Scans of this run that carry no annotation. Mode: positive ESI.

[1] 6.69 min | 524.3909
499.8095 [61]; 486.2307 [50]; 479.4133 [47]; 449.1135 [53]; 381.1856 [53]; 341.2989 [137]; 338.9246 [48]; 337.1244 [49]
321.1669 [49]; 309.1727 [45]; 303.1520 [47]; 297.2111 [70]; 295.1834 [54]; 275.1995 [51]; 261.1188 [47]; 240.1032 [56]
223.0942 [47]; 222.8980 [46]; 214.1259 [48]; 185.0729 [220]; 184.0723 [999]; 152.1037 [52]; 151.1089 [50]; 124.9985 [120]
109.0994 [46]; 106.0076 [54]; 104.1022 [63]; 98.9828 [51]

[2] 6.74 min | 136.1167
134.0940 [166]; 122.0865 [163]; 121.1209 [63]; 121.0881 [999]; 120.0795 [360]; 106.0637 [300]

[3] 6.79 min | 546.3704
546.3706 [71]; 506.3555 [32]; 490.2977 [31]; 489.2905 [99]; 488.2827 [324]; 487.2780 [999]; 443.2450 [78]; 441.6663 [35]
375.2288 [40]; 374.1887 [35]; 343.1690 [35]; 342.3127 [39]; 341.6555 [37]; 341.3019 [84]; 313.1708 [41]; 280.9036 [31]
267.2286 [37]; 267.1148 [40]; 240.0937 [33]; 215.1227 [31]; 206.0606 [31]; 147.1183 [32]; 146.9825 [159]; 125.1333 [30]
117.0898 [38]; 105.1132 [44]; 104.1059 [395]; 93.0722 [39]

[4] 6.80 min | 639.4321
637.3691 [407]; 501.0911 [388]; 492.8215 [462]; 487.2838 [537]; 469.1152 [518]; 451.3256 [416]; 437.9893 [500]; 433.2914 [398]
389.9423 [462]; 388.2425 [537]; 387.2158 [388]; 370.2034 [416]; 359.2576 [472]; 349.8036 [416]; 337.8076 [426]; 335.1253 [583]
325.1878 [500]; 293.1351 [481]; 281.1305 [416]; 281.0738 [509]; 268.1501 [546]; 262.0906 [481]; 251.1277 [407]; 249.1574 [500]
239.1541 [500]; 185.0751 [999]; 184.0764 [601]; 181.0844 [518]

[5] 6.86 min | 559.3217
559.3176 [223]; 556.3102 [200]; 526.2818 [254]; 524.3341 [223]; 451.1575 [236]; 402.1891 [245]; 389.3068 [200]; 366.3174 [218]
365.3069 [372]; 356.2283 [195]; 348.0721 [263]; 345.8145 [236]; 334.1642 [209]; 329.9213 [200]; 301.1286 [223]; 284.1289 [254]
279.0794 [254]; 274.1015 [227]; 263.1458 [327]; 242.1152 [223]; 237.0786 [191]; 195.0020 [999]; 167.1433 [313]; 153.0577 [350]
123.1158 [195]; 107.0821 [195]; 104.1066 [218]; 95.0838 [254]

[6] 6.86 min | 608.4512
605.4162 [216]; 563.3268 [107]; 557.2354 [98]; 530.2842 [113]; 484.8760 [124]; 477.2201 [122]; 453.9008 [102]; 434.0591 [115]
375.2489 [98]; 363.2035 [120]; 359.2395 [113]; 350.2847 [109]; 331.1152 [137]; 328.1920 [181]; 327.1869 [109]; 307.2827 [117]
302.1448 [94]; 282.1331 [117]; 270.3190 [102]; 263.1555 [100]; 263.1232 [117]; 219.0700 [130]; 211.1284 [128]; 195.1340 [156]
184.0728 [999]; 158.9687 [139]; 125.0067 [169]; 104.1046 [102]

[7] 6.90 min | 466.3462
464.3010 [35]; 464.2378 [24]; 463.3029 [23]; 448.3154 [59]; 392.2927 [117]; 314.3293 [35]; 313.3309 [70]; 312.3250 [341]
310.0800 [22]; 296.3189 [57]; 295.3177 [343]; 294.3163 [999]; 205.0225 [20]; 155.0097 [127]; 142.0251 [37]; 124.0163 [21]
98.9837 [36]; 98.0979 [22]

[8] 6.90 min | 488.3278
463.2682 [60]; 447.2802 [125]; 446.2729 [192]; 445.2691 [999]; 443.2330 [62]; 433.0978 [54]; 431.3518 [54]; 427.2552 [129]
342.8308 [60]; 319.1862 [52]; 308.9561 [70]; 295.3343 [55]; 287.1021 [57]; 263.1200 [53]; 247.1672 [58]; 243.0141 [50]
222.9072 [68]; 220.0373 [54]; 178.9940 [54]; 177.9996 [57]; 176.9921 [570]; 161.0961 [56]; 154.9421 [58]; 145.9921 [96]
139.0751 [65]; 120.9683 [98]; 109.0663 [53]; 95.0877 [52]

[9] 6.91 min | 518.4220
516.4802 [197]; 503.3714 [174]; 483.5055 [232]; 477.2158 [190]; 459.3443 [163]; 457.3460 [263]; 457.2992 [190]; 417.1732 [166]
381.8041 [166]; 368.9188 [217]; 355.0987 [232]; 350.2103 [232]; 343.1404 [178]; 332.9466 [225]; 291.1120 [197]; 268.2127 [155]
239.0870 [182]; 224.9352 [217]; 221.1102 [221]; 220.1052 [252]; 199.1522 [221]; 184.0751 [217]; 158.0216 [190]; 135.0098 [252]
133.1019 [197]; 132.1035 [294]; 105.1091 [197]; 104.1079 [999]

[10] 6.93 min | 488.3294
488.3239 [41]; 479.2378 [63]; 471.2662 [36]; 461.2357 [47]; 448.2832 [30]; 447.2748 [88]; 446.2715 [228]; 445.2683 [999]
428.2628 [44]; 427.2516 [104]; 385.7336 [33]; 374.1237 [36]; 365.3004 [90]; 347.2898 [42]; 312.3267 [50]; 291.9067 [36]
218.9285 [35]; 216.8955 [32]; 210.9721 [30]; 195.0041 [97]; 181.9615 [34]; 176.9926 [676]; 164.0070 [32]; 158.9786 [31]
145.9969 [77]; 136.9296 [62]; 120.9652 [110]; 111.1209 [30]

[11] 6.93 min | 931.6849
851.7039 [28]; 671.7507 [24]; 629.7708 [36]; 613.8906 [25]; 534.3979 [26]; 468.3396 [44]; 467.3296 [263]; 466.3290 [999]
466.2726 [24]; 465.2359 [24]; 464.3563 [34]; 456.2184 [25]; 449.3233 [42]; 448.3154 [100]; 423.2834 [51]; 417.2906 [25]
402.2007 [30]; 393.2943 [29]; 362.9112 [27]; 312.3347 [49]; 297.1322 [34]; 296.8338 [24]; 294.3293 [29]; 198.0498 [28]
155.0039 [25]; 150.1246 [26]; 132.0911 [37]; 104.1024 [36]

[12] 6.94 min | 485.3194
480.2416 [31]; 479.2459 [37]; 470.2873 [47]; 466.7610 [24]; 465.2402 [26]; 461.2280 [38]; 457.5243 [29]; 455.2880 [29]
446.2731 [80]; 445.2683 [999]; 445.2039 [24]; 430.2443 [29]; 427.2589 [137]; 376.2941 [26]; 365.2960 [24]; 364.9651 [54]
346.9514 [44]; 334.3058 [41]; 312.3238 [38]; 294.3140 [61]; 292.7846 [23]; 257.1113 [27]; 194.9984 [45]; 176.9955 [131]
165.0912 [23]; 154.0984 [25]; 145.9972 [44]; 104.1065 [28]

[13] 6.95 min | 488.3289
486.2790 [42]; 461.2182 [35]; 448.3347 [31]; 447.2800 [57]; 446.3553 [37]; 446.2704 [273]; 445.2679 [999]; 441.2029 [31]
429.2704 [35]; 427.2586 [51]; 393.2904 [33]; 366.3090 [46]; 365.3077 [71]; 346.9647 [30]; 334.3240 [51]; 308.9488 [35]
294.3123 [103]; 248.1378 [32]; 228.9825 [30]; 220.0280 [31]; 195.0030 [142]; 193.0920 [42]; 177.9980 [58]; 176.9924 [642]
164.0088 [36]; 162.9426 [32]; 145.9979 [102]; 120.9669 [47]

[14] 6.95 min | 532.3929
530.3626 [54]; 506.3042 [57]; 505.7759 [81]; 476.5461 [55]; 475.3014 [82]; 474.3763 [53]; 474.3030 [350]; 473.2967 [999]
445.3719 [55]; 403.0833 [50]; 367.3185 [51]; 360.2622 [62]; 342.0129 [51]; 335.1869 [57]; 323.1995 [53]; 307.2511 [56]
294.3065 [58]; 277.1177 [47]; 262.0311 [55]; 238.0355 [59]; 218.9786 [53]; 216.9805 [48]; 205.9980 [55]; 168.0630 [50]
153.0551 [51]; 146.9819 [88]; 139.0750 [50]; 104.1066 [462]

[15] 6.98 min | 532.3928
475.3203 [143]; 475.2654 [136]; 474.3071 [212]; 473.3026 [999]; 472.2879 [154]; 471.2823 [107]; 471.2477 [143]; 454.2673 [132]
432.1619 [107]; 415.3376 [107]; 406.1618 [112]; 389.2869 [107]; 377.2831 [100]; 359.2092 [120]; 352.1083 [134]; 338.4193 [123]
332.2604 [123]; 218.9757 [120]; 215.1231 [156]; 198.9780 [125]; 195.0978 [120]; 194.9449 [138]; 193.1015 [158]; 185.9971 [147]
146.9834 [123]; 104.1074 [372]; 101.0588 [129]; 67.9340 [163]

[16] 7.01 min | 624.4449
607.3418 [163]; 569.3374 [166]; 555.1057 [148]; 511.2839 [145]; 486.2496 [157]; 475.1278 [212]; 464.3619 [151]; 460.2156 [218]
453.2744 [154]; 445.3480 [145]; 438.1286 [148]; 428.0851 [157]; 411.8418 [160]; 378.2859 [148]; 364.0884 [157]; 353.2117 [169]
319.1914 [200]; 319.1595 [224]; 294.3130 [163]; 249.1113 [157]; 239.0997 [172]; 238.0852 [151]; 191.1819 [141]; 185.0761 [160]
184.0746 [999]; 167.0691 [145]; 151.1435 [138]; 121.1038 [160]

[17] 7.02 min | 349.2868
341.2375 [34]; 308.2747 [33]; 307.2203 [33]; 305.2109 [34]; 293.2137 [57]; 194.1514 [34]; 193.1635 [43]; 181.1530 [63]
180.1485 [217]; 179.1429 [999]; 163.1488 [34]; 161.9436 [45]; 161.0937 [47]; 159.1119 [34]; 152.9520 [32]; 149.1398 [40]
149.0230 [36]; 137.1108 [37]; 137.0936 [35]; 136.0874 [32]; 135.0793 [62]; 124.0829 [34]; 123.0790 [239]; 121.0994 [34]
119.0888 [60]; 109.0633 [48]; 108.0917 [33]; 107.0864 [82]

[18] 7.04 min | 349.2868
294.2144 [35]; 293.2121 [102]; 275.2006 [24]; 194.1609 [32]; 193.1570 [52]; 191.1402 [21]; 189.1604 [32]; 180.1443 [154]
179.1424 [999]; 167.1427 [23]; 161.1282 [30]; 147.1134 [21]; 135.0792 [92]; 133.1028 [24]; 133.0533 [20]; 131.0887 [27]
123.0793 [278]; 122.0745 [28]; 109.0647 [76]; 107.0814 [23]; 105.0704 [22]

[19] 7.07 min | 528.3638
526.8234 [142]; 503.0927 [205]; 449.2979 [116]; 433.2992 [128]; 413.0602 [172]; 355.2286 [123]; 352.2268 [142]; 331.1539 [144]
291.2263 [111]; 287.0977 [104]; 262.9157 [104]; 260.0644 [430]; 217.1588 [170]; 217.0797 [104]; 206.0889 [116]; 205.0389 [120]
204.0406 [621]; 187.0430 [118]; 186.0304 [215]; 181.0254 [139]; 137.1311 [149]; 135.1203 [135]; 125.0764 [227]; 124.9996 [295]
124.0756 [886]; 107.0694 [151]; 106.0658 [999]; 104.1062 [118]

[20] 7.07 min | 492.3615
490.3676 [153]; 474.3381 [156]; 431.3130 [141]; 418.3132 [303]; 405.2251 [365]; 393.1789 [156]; 389.2309 [147]; 385.2676 [147]
355.2399 [132]; 339.3405 [135]; 338.3363 [647]; 332.2667 [141]; 322.3477 [135]; 321.3337 [279]; 320.3292 [999]; 316.1252 [184]
307.1875 [175]; 271.9008 [184]; 267.1860 [138]; 261.1922 [138]; 235.1696 [162]; 193.0816 [153]; 175.1297 [193]; 175.1113 [187]
145.0759 [175]; 135.0024 [310]; 107.0818 [144]; 98.1034 [132]

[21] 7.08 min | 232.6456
230.9314 [135]; 228.9548 [115]; 221.1242 [183]; 211.1450 [192]; 203.1198 [146]; 202.1000 [163]; 200.1132 [155]; 193.0977 [999]
184.0934 [824]; 183.0095 [183]; 182.0953 [166]; 180.9503 [120]; 180.1481 [157]; 179.1392 [166]; 178.9188 [135]; 175.0876 [358]
173.0946 [155]; 167.0399 [166]; 166.0793 [206]; 147.9255 [137]; 142.0808 [183]; 137.0915 [183]; 135.0741 [155]; 123.9848 [126]
121.1010 [157]; 116.9712 [126]; 115.9596 [129]; 110.9696 [135]

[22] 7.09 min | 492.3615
490.3612 [217]; 489.3280 [132]; 486.0810 [157]; 475.3299 [142]; 474.3368 [150]; 449.2143 [117]; 435.3030 [177]; 387.2042 [117]
373.2732 [140]; 356.2314 [207]; 344.8745 [115]; 339.2394 [174]; 338.3410 [483]; 323.3602 [145]; 322.3427 [117]; 321.3357 [376]
320.3313 [999]; 319.1796 [117]; 318.1280 [167]; 307.2263 [209]; 277.1705 [172]; 264.2700 [122]; 259.1414 [115]; 238.0659 [125]
220.1284 [155]; 155.0137 [147]; 109.1055 [142]; 98.0977 [140]

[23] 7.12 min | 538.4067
516.1270 [92]; 447.3061 [96]; 442.1983 [109]; 435.2288 [103]; 410.8760 [96]; 407.8199 [88]; 404.1388 [88]; 385.1476 [155]
365.2922 [107]; 355.3255 [182]; 337.2085 [90]; 333.9821 [101]; 323.1208 [84]; 309.1273 [147]; 281.2043 [113]; 275.9165 [111]
265.1639 [86]; 258.1125 [103]; 209.0801 [130]; 207.1021 [130]; 186.0812 [98]; 185.0754 [174]; 184.0728 [999]; 183.0288 [128]
139.0727 [128]; 123.0407 [115]; 113.0975 [117]; 104.1055 [388]

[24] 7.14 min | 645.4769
529.8481 [371]; 525.2998 [414]; 437.8064 [278]; 419.2929 [343]; 411.8403 [293]; 403.2827 [357]; 371.2114 [514]; 369.2049 [307]
361.2031 [314]; 356.9079 [300]; 355.2255 [328]; 349.1714 [343]; 325.8846 [321]; 315.2418 [293]; 314.2285 [443]; 297.2315 [293]
281.1240 [328]; 278.9054 [335]; 271.3207 [428]; 265.1670 [293]; 265.1119 [335]; 184.0775 [443]; 173.1289 [393]; 161.1337 [371]
133.1062 [428]; 132.1039 [500]; 107.9693 [378]; 104.1059 [999]

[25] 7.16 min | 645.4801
642.6866 [666]; 550.8267 [679]; 477.3283 [826]; 467.3630 [706]; 461.3506 [693]; 414.2673 [599]; 396.8900 [693]; 367.2765 [640]
356.0965 [959]; 329.1623 [560]; 321.2097 [733]; 307.1534 [973]; 297.2488 [706]; 293.1866 [999]; 291.1116 [546]; 286.1920 [546]
268.0494 [879]; 257.1336 [586]; 249.0760 [666]; 240.9118 [613]; 207.9994 [879]; 207.1335 [733]; 184.0683 [946]; 178.1082 [946]
161.0176 [560]; 157.1046 [759]; 132.1048 [679]; 104.1070 [893]

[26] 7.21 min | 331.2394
189.1272 [304]; 187.1116 [229]; 184.1224 [198]; 183.1169 [310]; 171.1127 [300]; 169.1013 [346]; 161.1322 [260]; 161.0947 [379]
159.1133 [219]; 157.1023 [291]; 155.0836 [225]; 154.0762 [229]; 149.0955 [200]; 147.0798 [454]; 145.1018 [443]; 143.0830 [244]
131.0868 [999]; 129.0676 [395]; 121.0995 [270]; 119.0849 [304]; 118.0726 [204]; 117.0694 [585]; 115.0536 [281]; 107.0857 [227]
107.0486 [229]; 106.0722 [210]; 105.0698 [624]; 93.0690 [325]

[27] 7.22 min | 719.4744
390.1789 [43]; 376.8581 [36]; 373.1972 [38]; 372.2655 [36]; 372.2221 [78]; 371.2183 [800]; 371.1837 [270]; 355.2147 [51]
354.2122 [62]; 353.2079 [67]; 339.2143 [36]; 316.1297 [38]; 247.1154 [38]; 246.1192 [224]; 245.1141 [999]; 244.1120 [82]
230.1284 [51]; 216.1093 [52]; 213.1240 [79]; 212.1097 [35]; 205.0795 [34]; 194.0845 [35]; 193.0807 [99]; 184.0702 [104]
167.0719 [34]; 165.0903 [53]; 164.0835 [99]; 163.0697 [34]

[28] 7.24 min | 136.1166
134.0956 [175]; 122.0926 [142]; 121.0874 [999]; 120.9374 [109]; 120.0804 [467]; 119.0734 [120]; 118.0678 [95]; 117.0666 [175]
106.0656 [286]; 92.0520 [124]; 91.0541 [146]

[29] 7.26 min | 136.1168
134.1004 [178]; 122.0935 [197]; 121.0879 [634]; 120.0811 [999]; 118.0635 [147]; 116.9309 [190]; 106.0627 [197]; 103.0535 [56]
91.0522 [134]

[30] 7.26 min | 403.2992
241.1925 [244]; 239.1776 [207]; 228.1555 [253]; 211.1450 [286]; 209.1294 [320]; 203.0130 [195]; 201.1644 [362]; 199.1471 [299]
189.1236 [253]; 187.1149 [207]; 185.1337 [216]; 175.1472 [280]; 173.1321 [262]; 171.1201 [280]; 169.1026 [341]; 161.1333 [384]
159.1150 [999]; 159.0804 [295]; 157.1052 [286]; 149.0934 [448]; 145.1012 [469]; 143.0367 [198]; 133.1030 [490]; 130.0590 [231]
125.0246 [201]; 111.1128 [216]; 109.0999 [244]; 105.0682 [301]

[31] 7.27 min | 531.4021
529.3348 [575]; 528.3618 [589]; 499.2635 [575]; 489.3172 [575]; 460.2879 [753]; 446.7978 [561]; 419.4571 [835]; 407.2101 [753]
397.2390 [671]; 385.4725 [630]; 381.2292 [616]; 367.1960 [835]; 352.2098 [575]; 351.2058 [657]; 347.2598 [602]; 321.2461 [561]
305.2179 [575]; 301.0288 [616]; 293.1361 [671]; 274.9130 [808]; 238.0789 [616]; 204.0465 [547]; 193.1184 [547]; 163.0751 [698]
157.0476 [739]; 125.1003 [986]; 111.1149 [999]; 107.0637 [698]

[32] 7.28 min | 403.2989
311.2341 [538]; 293.2293 [824]; 269.2296 [488]; 227.1408 [458]; 201.1628 [791]; 199.1465 [610]; 197.1354 [366]; 191.1077 [498]
187.1506 [386]; 185.1313 [574]; 173.1317 [999]; 171.1177 [637]; 159.1172 [527]; 157.1024 [666]; 155.0871 [560]; 145.1003 [867]
141.0715 [419]; 135.1159 [669]; 135.0799 [521]; 133.1021 [653]; 131.0853 [788]; 121.1000 [557]; 119.0854 [838]; 117.0695 [462]
109.1017 [485]; 107.0843 [811]; 105.0704 [982]; 91.0531 [432]

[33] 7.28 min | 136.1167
134.0983 [218]; 129.8549 [93]; 122.0877 [154]; 121.0867 [999]; 120.0784 [234]; 119.0756 [93]; 106.0652 [243]; 105.0532 [52]
103.0556 [114]

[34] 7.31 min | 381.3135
349.2697 [842]; 332.2645 [267]; 331.2637 [404]; 303.2737 [568]; 293.2097 [715]; 275.1913 [314]; 251.2017 [695]; 247.2114 [287]
219.1746 [351]; 209.1563 [281]; 189.1643 [384]; 180.1456 [708]; 179.1428 [999]; 165.1257 [358]; 163.1084 [541]; 161.1320 [338]
151.1460 [328]; 149.1325 [421]; 145.0966 [364]; 137.1334 [384]; 137.0986 [341]; 133.1012 [715]; 124.0887 [277]; 123.1171 [498]
123.0783 [518]; 121.1023 [398]; 109.1006 [317]; 95.0851 [394]

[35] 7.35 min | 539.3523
537.3487 [119]; 492.3587 [103]; 435.2372 [144]; 379.0053 [115]; 371.1581 [137]; 368.3227 [241]; 367.3193 [999]; 349.1569 [108]
293.1867 [112]; 292.9176 [103]; 275.2822 [126]; 274.8432 [106]; 210.1607 [108]; 209.0773 [117]; 204.0376 [130]; 194.1649 [158]
181.0794 [108]; 167.1407 [130]; 149.1314 [124]; 139.1127 [122]; 137.1362 [160]; 135.1092 [108]; 135.0791 [124]; 132.9847 [124]
121.1014 [106]; 112.0860 [133]; 109.0995 [122]; 107.0800 [185]

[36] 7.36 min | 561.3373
559.3983 [74]; 469.2738 [103]; 387.8786 [82]; 368.3178 [134]; 367.3172 [480]; 354.1016 [74]; 337.2708 [81]; 323.9872 [74]
295.2622 [81]; 293.2856 [91]; 280.9041 [79]; 277.2139 [96]; 269.0428 [117]; 265.0992 [79]; 262.9198 [103]; 261.1865 [110]
221.0746 [106]; 207.1451 [105]; 197.0010 [91]; 195.0016 [999]; 192.0410 [101]; 183.0666 [74]; 177.0978 [108]; 176.9909 [154]
123.1224 [132]; 120.9678 [117]; 109.1015 [122]; 97.0618 [113]

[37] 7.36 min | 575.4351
504.2689 [462]; 503.2396 [999]; 485.2353 [629]; 469.7068 [629]; 461.3252 [509]; 457.5543 [583]; 430.8887 [481]; 407.2535 [471]
402.2767 [527]; 391.3079 [545]; 389.3073 [887]; 388.8238 [518]; 385.2414 [471]; 367.2577 [601]; 363.2564 [619]; 354.2100 [425]
351.2350 [425]; 345.2817 [629]; 328.9675 [545]; 299.1632 [490]; 288.9156 [462]; 267.1120 [481]; 240.9676 [610]; 163.1460 [444]
148.0809 [509]; 136.9242 [500]; 113.0594 [573]; 98.9869 [435]

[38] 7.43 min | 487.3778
485.3018 [789]; 471.3004 [693]; 471.1880 [629]; 469.3323 [677]; 453.2995 [725]; 425.3510 [677]; 401.2721 [629]; 389.2209 [661]
384.1647 [773]; 361.2759 [629]; 358.8666 [854]; 344.8423 [902]; 339.9409 [919]; 331.9418 [693]; 317.1394 [919]; 285.1096 [806]
283.1304 [612]; 278.9966 [564]; 255.0926 [629]; 240.9185 [612]; 239.1764 [645]; 234.9784 [725]; 195.0008 [612]; 160.0824 [854]
146.0009 [999]; 140.1452 [645]; 135.0007 [709]; 124.1228 [870]

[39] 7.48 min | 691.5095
689.4717 [65]; 630.4614 [93]; 629.3925 [75]; 517.3402 [65]; 475.2965 [79]; 465.8723 [65]; 409.1600 [72]; 383.2602 [62]
375.2377 [70]; 373.1665 [59]; 359.2440 [83]; 358.2413 [307]; 357.2390 [999]; 357.1645 [82]; 355.2280 [131]; 353.2151 [68]
337.1506 [66]; 335.1875 [66]; 331.1518 [58]; 330.1747 [82]; 291.2344 [62]; 289.1596 [79]; 283.1739 [72]; 263.2009 [77]
220.9210 [59]; 203.9725 [58]; 193.0797 [83]; 192.0716 [66]

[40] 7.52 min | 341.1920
291.2104 [521]; 269.1096 [692]; 256.0913 [521]; 247.0983 [538]; 243.0792 [547]; 233.0814 [717]; 229.0730 [999]; 213.0877 [564]
203.0619 [564]; 199.1409 [538]; 193.0584 [837]; 187.1089 [564]; 172.0572 [504]; 161.0242 [495]; 159.1151 [512]; 159.0339 [512]
149.0658 [538]; 137.0314 [538]; 133.0330 [538]; 131.0862 [504]; 120.0197 [547]; 119.0145 [547]; 112.9897 [512]; 110.9737 [581]
107.0904 [504]; 105.0667 [982]; 98.9790 [529]; 95.0819 [572]

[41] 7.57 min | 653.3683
636.3386 [214]; 635.3384 [622]; 617.3181 [120]; 609.3522 [170]; 595.4081 [141]; 595.3306 [160]; 594.3299 [133]; 593.3192 [359]
591.3506 [202]; 577.3055 [145]; 576.3115 [618]; 575.3104 [999]; 562.2773 [124]; 561.2780 [219]; 561.2025 [135]; 553.3240 [128]
531.3209 [238]; 501.2658 [170]; 410.2148 [118]; 395.1895 [122]; 324.1628 [156]; 316.1438 [118]; 277.1179 [175]; 249.1792 [132]
212.1630 [130]; 205.1250 [130]; 171.1129 [118]; 121.1036 [120]

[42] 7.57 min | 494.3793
461.2440 [274]; 438.3317 [169]; 420.3176 [207]; 377.2291 [176]; 370.1543 [180]; 366.2363 [207]; 355.1022 [183]; 341.4171 [156]
341.3551 [274]; 340.3609 [433]; 323.3480 [410]; 322.3463 [999]; 290.9896 [156]; 289.8568 [163]; 288.9258 [173]; 283.0128 [207]
274.1838 [196]; 267.1597 [163]; 229.1031 [166]; 191.1017 [166]; 187.1415 [166]; 184.1237 [190]; 184.0696 [196]; 151.1089 [163]
142.0247 [176]; 139.1032 [169]; 125.1090 [176]; 124.9977 [193]

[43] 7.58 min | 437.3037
405.2753 [101]; 403.2783 [999]; 401.2596 [126]; 385.2610 [99]; 377.3141 [155]; 375.2102 [138]; 368.8842 [106]; 350.1983 [109]
349.1994 [202]; 337.2123 [123]; 322.9779 [160]; 308.8965 [145]; 267.1641 [128]; 266.8812 [116]; 266.2800 [99]; 236.0440 [116]
235.1405 [123]; 232.9264 [150]; 221.1170 [242]; 213.0368 [148]; 211.0184 [143]; 197.0793 [133]; 186.0161 [150]; 179.1936 [109]
136.9335 [96]; 128.9829 [109]; 122.1065 [104]; 121.0641 [141]

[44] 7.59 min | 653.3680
637.3290 [299]; 636.3484 [290]; 635.4324 [333]; 635.3353 [719]; 593.3258 [700]; 591.3195 [314]; 576.3096 [444]; 575.3134 [999]
561.2819 [270]; 557.3027 [318]; 531.3226 [488]; 517.2989 [290]; 474.2620 [318]; 433.2260 [275]; 428.1460 [285]; 403.2773 [299]
399.2370 [270]; 367.1929 [343]; 338.1815 [294]; 324.2632 [261]; 311.1321 [275]; 309.6875 [265]; 293.1527 [265]; 276.0621 [261]
238.0847 [285]; 194.0762 [323]; 184.0698 [637]; 123.0805 [333]

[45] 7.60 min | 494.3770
491.3392 [139]; 432.3069 [133]; 420.3047 [125]; 413.2354 [136]; 408.8295 [131]; 406.7959 [122]; 403.2833 [133]; 360.1566 [122]
357.1490 [122]; 350.2362 [116]; 349.2090 [116]; 341.3634 [167]; 340.3578 [261]; 333.1389 [182]; 323.3444 [136]; 322.3456 [999]
316.2146 [196]; 307.1606 [145]; 277.0550 [131]; 272.8213 [159]; 271.1277 [133]; 253.2172 [116]; 249.1516 [162]; 241.0820 [165]
226.9034 [122]; 214.1289 [167]; 184.0697 [116]; 142.0291 [142]

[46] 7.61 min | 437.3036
434.2419 [74]; 419.2408 [74]; 405.2804 [71]; 404.2859 [315]; 403.9809 [68]; 403.2780 [999]; 385.2705 [81]; 378.2584 [78]
375.2878 [69]; 362.2865 [85]; 350.1934 [88]; 349.1960 [286]; 332.1943 [80]; 329.2531 [86]; 287.0685 [78]; 270.1458 [74]
266.2889 [109]; 264.2350 [101]; 263.1686 [123]; 228.1434 [86]; 223.0916 [72]; 222.1562 [71]; 221.1140 [243]; 206.1555 [83]
203.1018 [68]; 159.1143 [85]; 147.0802 [88]; 123.0431 [78]

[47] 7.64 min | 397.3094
364.2993 [135]; 307.2258 [266]; 277.1751 [242]; 249.1830 [238]; 231.1728 [257]; 196.1441 [131]; 195.1358 [261]; 182.1277 [173]
181.1238 [644]; 179.1430 [391]; 179.1113 [139]; 175.1111 [168]; 164.1113 [125]; 163.1104 [330]; 155.1422 [140]; 147.1156 [132]
145.1013 [159]; 138.0627 [259]; 137.1309 [184]; 137.0589 [999]; 135.1171 [143]; 135.0796 [230]; 133.1025 [174]; 125.0592 [416]
123.0812 [164]; 121.0988 [131]; 111.0427 [490]; 109.1007 [150]

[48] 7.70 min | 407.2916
405.3756 [224]; 360.2468 [173]; 358.2890 [204]; 349.1937 [189]; 336.3864 [212]; 335.2632 [185]; 312.9089 [216]; 303.0998 [299]
295.1524 [999]; 281.1714 [692]; 278.2119 [173]; 219.1021 [173]; 179.1428 [232]; 177.0182 [173]; 169.0447 [275]; 167.1070 [256]
160.9240 [173]; 159.1190 [204]; 155.1078 [204]; 149.0254 [236]; 141.0723 [177]; 137.0987 [267]; 137.0568 [189]; 135.1159 [189]
133.0924 [177]; 111.0768 [267]; 104.1064 [189]; 98.9768 [181]

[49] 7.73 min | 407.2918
377.2741 [261]; 319.1896 [315]; 296.1533 [369]; 295.1517 [999]; 295.1142 [236]; 281.1687 [645]; 280.1032 [320]; 261.1713 [310]
242.9232 [256]; 237.1268 [281]; 235.0993 [261]; 234.1330 [241]; 231.2097 [241]; 224.9104 [281]; 211.0986 [256]; 209.1312 [251]
169.0450 [453]; 157.0992 [290]; 144.0995 [271]; 135.0462 [305]; 133.1036 [271]; 127.1155 [246]; 124.0424 [281]; 122.0335 [271]
117.0659 [261]; 111.0430 [261]; 107.0817 [231]; 105.0668 [251]

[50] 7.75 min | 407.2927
333.2363 [279]; 317.2410 [208]; 295.1555 [999]; 281.1938 [365]; 281.1672 [218]; 279.1551 [360]; 277.2001 [228]; 267.0529 [223]
237.1638 [264]; 227.7670 [274]; 191.1756 [259]; 184.0746 [284]; 179.0681 [304]; 174.1358 [269]; 172.9874 [218]; 171.0142 [269]
169.0523 [299]; 166.0512 [279]; 165.1293 [320]; 165.0628 [340]; 159.1138 [253]; 158.1088 [380]; 147.1279 [213]; 147.0121 [218]
132.0977 [421]; 127.1157 [269]; 125.0687 [259]; 115.0721 [253]

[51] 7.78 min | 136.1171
134.0951 [338]; 123.0871 [164]; 122.9899 [160]; 122.0889 [77]; 121.1205 [194]; 121.0874 [999]; 120.1003 [60]; 120.0784 [655]
118.0646 [224]; 116.9328 [190]; 107.0635 [170]; 106.0664 [190]; 104.0537 [127]; 93.0570 [204]; 91.0501 [160]

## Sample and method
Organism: Acropora yongei
Instrument: maXis
Extract: 70% methanol
Method: C18 UPLC, positive ESI, maXis Q-TOF
Material: coral tissue extract
Study: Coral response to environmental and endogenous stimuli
